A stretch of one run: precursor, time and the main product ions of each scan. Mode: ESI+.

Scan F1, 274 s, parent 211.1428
m/z | Abundance
:--- | :---
86.0964 | 0.223
87.1014 | 0.104
96.0400 | 0.089
97.0998 | 0.129
98.0635 | 0.129
131.9315 | 0.134
136.0977 | 0.223
154.0762 | 0.134
155.1563 | 0.089
162.0283 | 0.149
175.9689 | 0.119
183.1486 | 0.208
186.9680 | 0.084
189.0353 | 0.079
211.1405 | 1.000

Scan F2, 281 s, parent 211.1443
m/z | Abundance
:--- | :---
84.9579 | 0.052
86.0954 | 0.146
98.0536 | 0.094
126.1263 | 0.050
130.9706 | 0.058
138.1287 | 0.122
143.9957 | 0.108
153.0635 | 0.055
154.0734 | 0.072
155.0820 | 0.069
155.1554 | 0.152
155.9897 | 0.052
165.1380 | 0.086
168.1368 | 0.050
168.9814 | 0.061
169.9891 | 0.086
174.0995 | 0.061
199.1416 | 0.041
211.1452 | 1.000

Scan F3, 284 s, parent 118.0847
m/z | Abundance
:--- | :---
76.9263 | 0.088
101.0232 | 0.088
110.9725 | 0.055
118.0831 | 1.000

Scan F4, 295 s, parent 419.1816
m/z | Abundance
:--- | :---
84.0456 | 0.035
85.0834 | 0.019
92.0670 | 0.025
118.0390 | 0.021
128.9543 | 0.020
140.9854 | 0.017
146.9806 | 0.016
151.0108 | 0.019
154.9984 | 0.020
155.9518 | 0.022
178.0136 | 0.028
186.9116 | 0.026
195.0970 | 0.018
202.8901 | 0.018
205.1178 | 0.026
207.0467 | 0.021
219.0636 | 0.017
245.1084 | 0.035
247.0728 | 0.034
257.9042 | 0.024
302.6910 | 0.025
303.1335 | 0.032
305.0771 | 0.024
305.1225 | 0.022
321.1458 | 0.040
350.9137 | 0.025
357.2080 | 0.027
419.1827 | 1.000

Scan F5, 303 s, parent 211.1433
m/z | Abundance
:--- | :---
86.0974 | 0.285
98.0595 | 0.060
125.9862 | 0.077
140.0828 | 0.066
152.9409 | 0.071
154.0711 | 0.058
166.8611 | 0.038
171.9883 | 0.068
183.1490 | 0.055
185.1625 | 0.068
187.0304 | 0.088
209.1271 | 0.060
211.1407 | 1.000

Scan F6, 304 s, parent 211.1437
m/z | Abundance
:--- | :---
86.0892 | 0.045
97.9907 | 0.041
99.0574 | 0.070
125.9859 | 0.047
138.1279 | 0.045
142.0214 | 0.055
154.0703 | 0.023
155.1585 | 0.064
171.1143 | 0.043
180.0596 | 0.045
199.9774 | 0.041
211.1450 | 1.000

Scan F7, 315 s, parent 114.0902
m/z | Abundance
:--- | :---
74.9372 | 0.067
80.9943 | 0.107
90.9476 | 0.251
91.0003 | 0.077
100.9428 | 0.074
114.0913 | 1.000

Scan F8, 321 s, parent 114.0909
m/z | Abundance
:--- | :---
90.9472 | 0.098
99.0044 | 0.179
100.9426 | 0.111
114.0889 | 1.000

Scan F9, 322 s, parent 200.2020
m/z | Abundance
:--- | :---
76.9281 | 0.052
83.0854 | 0.060
84.0814 | 0.082
84.9363 | 0.052
98.1007 | 0.093
99.0553 | 0.066
123.9666 | 0.038
155.0411 | 0.087
167.1358 | 0.036
182.9638 | 0.060
193.9658 | 0.082
194.9202 | 0.030
200.2016 | 1.000

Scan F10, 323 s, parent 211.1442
m/z | Abundance
:--- | :---
86.0940 | 0.104
98.0551 | 0.091
119.0514 | 0.101
135.0587 | 0.058
141.0534 | 0.055
150.9698 | 0.088
154.0743 | 0.136
158.0643 | 0.091
183.1448 | 0.084
185.0265 | 0.088
186.0047 | 0.062
188.0621 | 0.104
195.1114 | 0.091
211.1449 | 1.000

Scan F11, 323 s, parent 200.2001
m/z | Abundance
:--- | :---
83.0848 | 0.094
84.0784 | 0.102
97.0987 | 0.086
99.0338 | 0.056
99.9876 | 0.075
110.9688 | 0.090
115.9516 | 0.064
119.9493 | 0.083
140.1414 | 0.117
141.1431 | 0.120
158.9564 | 0.090
173.1248 | 0.098
179.0023 | 0.060
189.2361 | 0.060
189.8631 | 0.041
200.2024 | 1.000

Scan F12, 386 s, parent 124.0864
m/z | Abundance
:--- | :---
82.9571 | 0.095
83.0601 | 0.076
93.0611 | 0.124
107.0796 | 0.171
116.9681 | 0.119
124.0894 | 1.000

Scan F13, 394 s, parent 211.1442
m/z | Abundance
:--- | :---
86.0896 | 0.117
98.0583 | 0.091
115.0007 | 0.121
115.0705 | 0.117
125.0522 | 0.082
138.1290 | 0.216
165.1386 | 0.069
167.0153 | 0.082
168.9229 | 0.100
182.9659 | 0.074
183.1421 | 0.087
211.1460 | 1.000

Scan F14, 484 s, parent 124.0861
m/z | Abundance
:--- | :---
116.9715 | 0.031
124.0862 | 1.000

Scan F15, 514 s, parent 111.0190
m/z | Abundance
:--- | :---
79.0006 | 0.410
83.9949 | 0.183
88.0046 | 1.000
88.0517 | 0.041
89.0019 | 0.309
93.0019 | 0.136
95.1000 | 0.075
97.0089 | 0.254
98.0016 | 0.386
98.9970 | 0.041

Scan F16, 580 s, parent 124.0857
m/z | Abundance
:--- | :---
83.0463 | 0.011
83.0598 | 0.030
105.0680 | 0.012
107.0601 | 0.017
124.0864 | 1.000

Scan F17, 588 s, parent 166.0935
m/z | Abundance
:--- | :---
83.0600 | 0.182
103.0574 | 0.072
109.0855 | 0.091
111.0779 | 0.091
120.0577 | 0.151
120.0823 | 0.617
122.0854 | 0.064
123.0486 | 0.057
123.0812 | 0.053
124.0856 | 0.413
125.0817 | 0.455
136.0712 | 0.049
148.0879 | 0.095
149.0729 | 0.045
149.0929 | 0.121
150.0933 | 0.057
166.0958 | 1.000

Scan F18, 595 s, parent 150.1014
m/z | Abundance
:--- | :---
80.9492 | 0.145
82.0474 | 0.113
93.0580 | 0.070
94.0752 | 0.141
107.0712 | 0.055
110.0884 | 0.098
110.1015 | 0.105
111.0539 | 0.074
122.0645 | 0.055
123.0900 | 0.090
124.0882 | 0.098
133.0755 | 0.301
150.1035 | 1.000

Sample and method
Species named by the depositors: Homo sapiens
MS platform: maXis
Sample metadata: medium: reinforced clostridial medium; strain: Streptococcus sp. OBRC6; setting: aerobic; extract: SPE, 100% methanol elution; method: C18 reverse phase, positive ESI, maXis Impact HD; material: culture supernatant
Data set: HMP cultures full set
